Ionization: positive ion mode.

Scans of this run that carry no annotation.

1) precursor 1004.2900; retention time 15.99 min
    [1002.2878,3]
    [1004.2893,100]

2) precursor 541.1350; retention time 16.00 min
    [285.0574,1]
    [541.1350,100]

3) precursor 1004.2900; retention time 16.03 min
    [1002.2910,3]
    [1004.2889,100]

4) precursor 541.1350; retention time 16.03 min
    [183.9725,1]
    [358.1461,1]
    [447.2224,1]
    [508.8705,1]
    [541.1353,100]

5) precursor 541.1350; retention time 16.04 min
    [164.0689,1]
    [169.0878,1]
    [177.8187,1]
    [210.0426,1]
    [397.1077,1]
    [494.6957,1]
    [501.5062,1]
    [527.0707,1]
    [541.1375,100]

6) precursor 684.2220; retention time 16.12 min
    [73.0510,13]
    [147.0713,26]
    [148.0703,3]
    [149.0507,17]
    [150.0513,1]
    [207.0388,27]
    [208.0396,4]
    [209.0217,5]
    [221.0921,31]
    [222.0957,5]
    [223.0804,4]
    [225.0515,6]
    [226.0493,2]
    [265.0272,2]
    [267.0092,22]
    [268.0075,6]
    [268.9925,7]
    [281.0600,21]
    [282.0603,4]
    [283.0600,2]
    [285.0161,2]
    [324.9973,12]
    [325.9949,3]
    [326.9830,4]
    [341.0276,100]
    [342.0286,25]
    [343.0248,11]
    [344.0283,1]
    [355.0811,14]
    [356.0833,4]
    [357.0777,2]
    [359.0364,4]
    [400.9969,11]
    [401.9947,3]
    [402.9877,2]
    [429.1007,4]

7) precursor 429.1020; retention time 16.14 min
    [73.0486,82]
    [75.0257,4]
    [93.0716,4]
    [95.0870,7]
    [97.1067,4]
    [107.8945,4]
    [109.1042,8]
    [114.0905,10]
    [119.0951,6]
    [137.1379,6]
    [141.9827,6]
    [146.0992,5]
    [147.0698,100]
    [148.0723,9]
    [149.0513,35]
    [150.0440,9]
    [150.0596,5]
    [159.0786,5]
    [191.0094,4]
    [197.0793,7]
    [197.1057,9]
    [207.0468,12]
    [209.0386,19]
    [209.1253,5]
    [249.9858,4]
    [267.0083,5]
    [279.1894,4]
    [293.9929,5]
    [310.2877,4]
    [311.2991,9]
    [324.9965,49]
    [325.0507,7]
    [326.0000,6]
    [326.9830,4]
    [344.0052,7]
    [359.0356,9]

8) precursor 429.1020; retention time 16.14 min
    [67.0583,6]
    [71.9835,5]
    [73.0498,86]
    [79.0613,7]
    [83.0930,7]
    [88.0800,6]
    [91.0568,6]
    [93.0724,8]
    [105.0718,7]
    [109.1092,12]
    [111.1266,17]
    [132.0385,6]
    [133.1101,6]
    [147.0717,100]
    [148.0806,8]
    [148.1143,10]
    [149.0518,83]
    [149.1419,6]
    [150.0478,24]
    [151.0450,6]
    [151.0572,6]
    [191.0015,12]
    [201.0055,9]
    [207.0338,14]
    [207.0433,6]
    [207.0543,7]
    [225.0514,13]
    [238.1049,6]
    [261.2735,6]
    [267.0067,7]
    [278.0082,6]
    [324.9930,59]
    [325.0224,8]
    [325.9895,31]
    [340.2188,6]
    [341.0284,32]

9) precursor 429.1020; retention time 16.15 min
    [73.0501,48]
    [74.0538,11]
    [81.0700,5]
    [81.0766,5]
    [88.0810,5]
    [95.0900,9]
    [97.0652,5]
    [97.1040,4]
    [105.0733,5]
    [109.1051,9]
    [111.0777,15]
    [123.1186,5]
    [131.0429,9]
    [139.1190,4]
    [144.0165,4]
    [147.0717,88]
    [148.0728,22]
    [149.0518,53]
    [149.0997,9]
    [150.0499,5]
    [207.0308,24]
    [207.0421,10]
    [271.2794,8]
    [274.2294,5]
    [279.0992,4]
    [281.0544,5]
    [300.0429,5]
    [309.2899,5]
    [324.9994,100]
    [325.9831,10]
    [327.9891,5]
    [341.0373,15]
    [342.0370,11]
    [343.0229,10]
    [344.0353,5]
    [371.2251,5]

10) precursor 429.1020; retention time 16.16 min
    [73.0442,18]
    [73.0508,44]
    [81.0748,6]
    [84.0514,7]
    [91.0563,18]
    [97.1032,5]
    [107.0884,6]
    [110.1096,6]
    [114.0963,11]
    [131.0462,8]
    [147.0730,100]
    [147.1053,5]
    [148.0638,5]
    [148.0802,6]
    [149.0507,48]
    [149.0761,6]
    [151.0477,9]
    [180.1942,13]
    [191.0077,13]
    [207.0375,30]
    [208.0400,10]
    [208.1750,7]
    [209.0258,9]
    [215.0812,10]
    [220.9916,5]
    [225.0479,6]
    [226.0417,5]
    [280.9465,7]
    [295.1020,7]
    [324.9978,29]
    [325.9936,21]
    [326.9930,7]
    [341.0229,14]
    [342.0256,5]
    [343.0281,9]
    [361.0331,10]

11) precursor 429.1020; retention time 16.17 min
    [55.0615,6]
    [73.0508,64]
    [74.0519,6]
    [75.0483,15]
    [91.0548,7]
    [97.1053,11]
    [109.1045,10]
    [119.0868,8]
    [121.0923,6]
    [131.0367,9]
    [133.1132,6]
    [134.0429,11]
    [135.0303,18]
    [147.0696,100]
    [148.0691,12]
    [148.0773,7]
    [149.0525,87]
    [178.9637,10]
    [191.0072,18]
    [193.0009,6]
    [207.0353,6]
    [208.0465,6]
    [210.0239,8]
    [226.0856,7]
    [226.2566,6]
    [249.1090,8]
    [261.2708,8]
    [267.0105,6]
    [315.9455,11]
    [324.9749,17]
    [324.9951,96]
    [325.9962,39]
    [327.9899,15]
    [341.0315,28]
    [343.0236,8]
    [388.3594,6]

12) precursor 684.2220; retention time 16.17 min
    [73.0503,13]
    [147.0710,21]
    [148.0718,2]
    [149.0500,15]
    [150.0509,2]
    [207.0395,24]
    [208.0393,4]
    [209.0227,6]
    [210.0172,1]
    [221.0921,34]
    [222.0937,6]
    [223.0704,2]
    [223.0903,3]
    [225.0486,5]
    [265.0268,2]
    [267.0077,24]
    [268.0091,4]
    [268.9926,9]
    [269.9844,2]
    [281.0603,19]
    [282.0597,5]
    [283.0555,2]
    [324.9973,13]
    [325.9925,3]
    [326.9773,2]
    [341.0283,100]
    [342.0282,25]
    [343.0251,12]
    [355.0803,12]
    [356.0797,3]
    [359.0402,3]
    [400.9962,10]
    [401.9973,3]
    [402.9995,2]
    [429.1029,3]
    [430.1002,1]

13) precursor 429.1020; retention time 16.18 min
    [69.0752,7]
    [73.0511,71]
    [74.0568,11]
    [81.0723,10]
    [95.0905,29]
    [97.1046,14]
    [114.0938,5]
    [119.0339,7]
    [121.1109,7]
    [132.0402,5]
    [136.1189,7]
    [147.0719,100]
    [148.0676,10]
    [148.0776,5]
    [149.0539,85]
    [150.0508,10]
    [160.0286,5]
    [162.0981,15]
    [165.0927,15]
    [175.1588,5]
    [191.0048,12]
    [207.0401,48]
    [209.0151,6]
    [209.0390,5]
    [238.2466,5]
    [281.0714,5]
    [324.9958,57]
    [325.9879,10]
    [326.9887,20]
    [337.8103,5]
    [340.0384,5]
    [341.0233,25]
    [342.0247,5]
    [345.0563,5]
    [372.9381,13]
    [389.9298,6]

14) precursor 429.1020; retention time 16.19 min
    [67.0489,3]
    [73.0484,56]
    [74.0472,9]
    [79.0567,6]
    [81.0748,3]
    [95.0868,17]
    [109.1043,11]
    [113.0244,4]
    [139.1180,3]
    [147.0707,100]
    [148.0683,9]
    [149.0475,35]
    [149.0740,4]
    [150.0483,4]
    [151.0408,10]
    [157.1248,3]
    [185.1554,3]
    [191.0073,6]
    [192.9890,7]
    [207.0381,15]
    [209.0056,6]
    [217.9996,3]
    [240.2335,3]
    [274.1713,6]
    [310.9622,3]
    [311.2990,3]
    [318.2823,4]
    [324.9901,34]
    [325.0244,3]
    [325.9948,8]
    [326.9765,3]
    [326.9999,3]
    [342.0268,20]
    [359.0262,3]
    [359.0484,4]
    [421.3255,5]

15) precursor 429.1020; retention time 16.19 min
    [69.0756,9]
    [73.0516,46]
    [81.0728,9]
    [83.0907,5]
    [95.0861,10]
    [96.0957,7]
    [98.1045,6]
    [109.1114,5]
    [131.0367,5]
    [133.1048,5]
    [147.0710,100]
    [147.0918,5]
    [148.0775,23]
    [149.0495,32]
    [186.1646,5]
    [190.9978,6]
    [207.0443,42]
    [209.0185,9]
    [225.0545,6]
    [227.0710,5]
    [253.9518,5]
    [281.2652,5]
    [283.0675,7]
    [311.3012,6]
    [325.0002,45]
    [325.9953,35]
    [326.9737,6]
    [327.0050,7]
    [327.9840,5]
    [340.1779,5]
    [341.0275,19]
    [341.0514,20]
    [342.0269,7]
    [342.0612,7]
    [343.0246,5]
    [354.0081,21]

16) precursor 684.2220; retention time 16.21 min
    [73.0501,15]
    [74.0522,1]
    [147.0709,25]
    [148.0694,3]
    [149.0515,15]
    [150.0515,3]
    [207.0404,23]
    [208.0398,4]
    [209.0220,6]
    [221.0917,32]
    [222.0929,5]
    [223.0743,2]
    [225.0491,6]
    [265.0280,2]
    [267.0079,21]
    [268.0091,4]
    [268.9872,8]
    [281.0594,19]
    [282.0616,5]
    [283.0558,2]
    [285.0178,2]
    [324.9950,12]
    [325.9956,2]
    [326.9833,4]
    [341.0280,100]
    [342.0286,20]
    [343.0237,9]
    [355.0784,14]
    [356.0823,2]
    [357.0760,2]
    [359.0387,3]
    [360.0413,1]
    [400.9959,11]
    [401.9979,3]
    [402.9886,2]
    [429.1014,3]

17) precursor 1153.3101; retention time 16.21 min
    [1151.3070,12]
    [1153.3097,100]

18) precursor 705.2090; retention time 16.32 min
    [693.6794,1]
    [705.2071,100]

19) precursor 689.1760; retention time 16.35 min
    [576.2787,1]
    [632.3510,1]
    [648.3766,2]
    [649.3795,1]
    [689.1755,100]

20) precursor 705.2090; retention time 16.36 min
    [413.9991,1]
    [705.2071,100]

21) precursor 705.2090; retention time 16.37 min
    [704.0367,1]
    [705.0168,1]
    [705.2064,100]
    [705.5317,1]
    [705.6064,1]

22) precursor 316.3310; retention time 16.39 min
    [57.0706,4]
    [68.0563,5]
    [70.0671,32]
    [71.0906,8]
    [85.1042,10]
    [88.0793,94]
    [89.0821,3]
    [91.0556,5]
    [98.0357,4]
    [102.0903,14]
    [106.0905,100]
    [107.0841,13]
    [110.1010,3]
    [115.9758,3]
    [118.0467,3]
    [158.8331,4]
    [159.1063,7]
    [175.1531,5]
    [197.0974,3]
    [222.0933,5]
    [238.1209,5]
    [244.2772,3]
    [254.2847,6]
    [298.3206,15]
    [298.3470,3]
    [299.3279,3]
    [305.1406,3]
    [314.3195,3]
    [316.3341,83]

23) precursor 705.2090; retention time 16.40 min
    [149.1347,1]
    [207.0558,1]
    [220.1416,1]
    [235.1310,1]
    [264.2416,1]
    [267.0269,1]
    [282.0818,1]
    [378.2792,2]
    [393.1268,1]
    [394.2223,1]
    [419.2303,1]
    [504.2211,1]
    [505.2207,1]
    [549.3796,1]
    [565.4138,1]
    [574.4627,1]
    [604.6807,1]
    [637.6024,1]
    [657.6190,1]
    [705.2068,100]

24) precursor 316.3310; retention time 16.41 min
    [62.0633,3]
    [70.0700,33]
    [71.0876,4]
    [85.1045,3]
    [86.1132,3]
    [88.0808,89]
    [89.0866,3]
    [91.0595,10]
    [102.0927,20]
    [106.0899,67]
    [107.0875,6]
    [109.0759,3]
    [121.0935,4]
    [136.1058,3]
    [156.1411,3]
    [181.9529,6]
    [184.0904,4]
    [213.1224,5]
    [236.1155,6]
    [238.1259,3]
    [254.2881,3]
    [264.1283,3]
    [278.1348,3]
    [288.9071,3]
    [293.1687,3]
    [299.3318,7]
    [301.1418,3]
    [316.3308,100]

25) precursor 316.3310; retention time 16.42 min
    [70.0706,16]
    [71.0821,8]
    [79.0536,2]
    [85.1069,2]
    [88.0809,100]
    [90.0814,2]
    [95.0864,8]
    [96.0987,2]
    [102.0973,2]
    [106.0921,74]
    [107.0534,3]
    [107.0953,6]
    [111.0570,4]
    [111.9325,2]
    [117.0735,2]
    [126.9639,5]
    [130.0716,2]
    [145.1096,3]
    [148.0842,2]
    [165.0777,2]
    [191.1224,2]
    [219.1098,4]
    [222.1028,2]
    [236.1115,2]
    [237.1146,8]
    [237.9517,2]
    [272.3017,3]
    [273.1635,2]
    [273.2944,4]
    [298.3164,23]
    [316.3285,98]

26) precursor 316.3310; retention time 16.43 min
    [68.0525,10]
    [70.0698,31]
    [71.0785,3]
    [71.0882,3]
    [85.1040,5]
    [86.0664,3]
    [88.0793,68]
    [89.0871,2]
    [95.0905,2]
    [97.1035,2]
    [97.9607,3]
    [98.1029,3]
    [99.1218,2]
    [102.0953,16]
    [104.0948,17]
    [106.0894,100]
    [106.1189,3]
    [107.0666,2]
    [107.0919,4]
    [107.1011,3]
    [111.0891,5]
    [145.0238,3]
    [168.0621,2]
    [197.0894,4]
    [209.0929,3]
    [237.1286,5]
    [247.1448,3]
    [254.2846,3]
    [256.9402,3]
    [260.1250,4]
    [262.1194,3]
    [272.3012,3]
    [297.2962,3]
    [298.3217,31]
    [302.2868,2]
    [316.3290,52]

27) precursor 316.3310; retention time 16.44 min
    [57.0702,3]
    [61.0539,3]
    [67.0600,3]
    [68.0539,4]
    [70.0669,24]
    [71.0672,3]
    [71.0733,3]
    [71.0901,3]
    [72.0911,3]
    [77.0380,3]
    [81.0753,4]
    [85.1060,5]
    [86.0622,3]
    [86.1087,5]
    [88.0792,100]
    [89.0794,8]
    [89.0887,6]
    [91.0594,3]
    [95.0895,3]
    [102.0916,8]
    [103.0958,3]
    [106.0891,94]
    [107.1004,3]
    [157.0987,3]
    [162.1000,3]
    [173.0627,3]
    [191.0672,6]
    [202.1684,3]
    [206.0390,4]
    [231.1679,13]
    [237.1234,3]
    [241.9424,4]
    [272.3144,6]
    [298.3299,8]
    [299.3108,3]
    [316.3312,98]

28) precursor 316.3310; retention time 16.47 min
    [58.0674,3]
    [70.0685,62]
    [71.0900,7]
    [81.0737,3]
    [88.0805,100]
    [91.0598,8]
    [93.0732,3]
    [102.0858,4]
    [102.0906,7]
    [102.0968,6]
    [106.0909,68]
    [106.1461,4]
    [108.0931,3]
    [109.0678,3]
    [135.0574,3]
    [142.0649,3]
    [142.1321,3]
    [162.8809,3]
    [212.1116,4]
    [213.1133,3]
    [226.2443,4]
    [236.1349,4]
    [237.0979,5]
    [237.8448,3]
    [238.1178,3]
    [242.2539,3]
    [247.1387,4]
    [254.2790,4]
    [256.2684,4]
    [261.1241,3]
    [268.3026,5]
    [272.3085,3]
    [297.1913,3]
    [298.3260,12]
    [299.3229,8]
    [316.3300,80]

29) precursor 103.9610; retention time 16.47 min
    [65.0437,16]
    [66.0315,6]
    [66.0486,5]
    [77.0442,23]
    [78.0399,5]
    [78.9152,5]
    [80.0515,21]
    [89.0442,11]
    [92.0539,100]
    [93.0615,22]

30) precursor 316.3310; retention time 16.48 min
    [68.0579,2]
    [69.0714,2]
    [70.0695,24]
    [71.0865,2]
    [71.0934,3]
    [81.0756,2]
    [85.1062,8]
    [88.0788,100]
    [102.0954,25]
    [106.0903,62]
    [107.0623,3]
    [107.0962,2]
    [108.0929,2]
    [111.1190,2]
    [124.9679,10]
    [146.0968,2]
    [195.8708,3]
    [198.0926,5]
    [200.1557,3]
    [212.1155,2]
    [213.1200,8]
    [214.1237,2]
    [237.1322,2]
    [254.2825,2]
    [262.1270,2]
    [264.2356,2]
    [298.3232,19]
    [299.3271,6]
    [316.3344,60]
